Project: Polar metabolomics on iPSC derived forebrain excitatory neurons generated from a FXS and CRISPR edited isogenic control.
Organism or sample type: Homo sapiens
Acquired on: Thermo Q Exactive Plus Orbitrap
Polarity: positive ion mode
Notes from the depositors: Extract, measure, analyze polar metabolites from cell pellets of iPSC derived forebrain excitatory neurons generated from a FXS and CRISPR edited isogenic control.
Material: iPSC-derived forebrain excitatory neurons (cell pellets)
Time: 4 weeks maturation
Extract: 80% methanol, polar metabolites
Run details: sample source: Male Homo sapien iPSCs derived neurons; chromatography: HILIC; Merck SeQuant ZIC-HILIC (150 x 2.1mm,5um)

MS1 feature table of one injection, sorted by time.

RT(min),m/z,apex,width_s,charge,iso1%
14.77,131.082,2.6e4,87,-,-
14.77,135.076,2.0e4,22,-,-
14.77,116.127,1.6e4,13,-,-
14.77,230.139,1.4e4,10,-,-
14.80,173.128,1.9e4,9,-,-
14.82,139.018,4.5e5,12,-,-
14.82,137.082,2.9e4,26,-,-
14.82,209.165,1.8e4,15,-,-
14.85,182.118,2.4e4,42,-,-
14.85,148.087,2.0e4,32,-,-
14.85,198.124,1.6e4,22,-,-
14.87,232.169,2.7e4,45,-,-
14.87,103.956,2.0e4,16,-,-
14.87,126.077,1.8e4,41,-,-
14.89,86.097,3.1e5,76,-,-
14.89,198.001,2.9e4,36,-,-
14.89,164.070,1.8e4,19,-,-
14.89,182.092,1.5e4,13,-,-
14.92,74.102,3.3e4,33,-,-
14.92,147.076,2.7e4,83,-,-
14.92,177.127,2.6e4,17,-,-
14.92,105.074,2.6e4,36,-,-
14.92,97.065,2.2e4,28,-,-
14.92,234.149,2.1e4,20,-,-
14.92,297.242,2.1e4,32,-,-
14.92,183.168,1.8e4,12,-,-
14.92,163.098,1.6e4,13,-,-
14.92,119.093,1.4e4,19,-,-
14.94,204.007,2.7e4,25,-,-
14.94,153.066,2.7e4,26,-,-
14.94,314.268,2.1e4,9,-,-
14.94,226.936,2.1e4,12,-,-
14.94,220.887,1.6e4,12,-,-
14.97,194.113,1.5e4,25,-,-
14.99,100.112,4.5e5,22,-,-
14.99,70.066,2.5e5,10,-,-
14.99,203.184,2.7e4,42,-,-
14.99,127.123,2.4e4,81,-,-
14.99,267.173,2.2e4,22,-,-
14.99,203.955,2.0e4,15,-,-
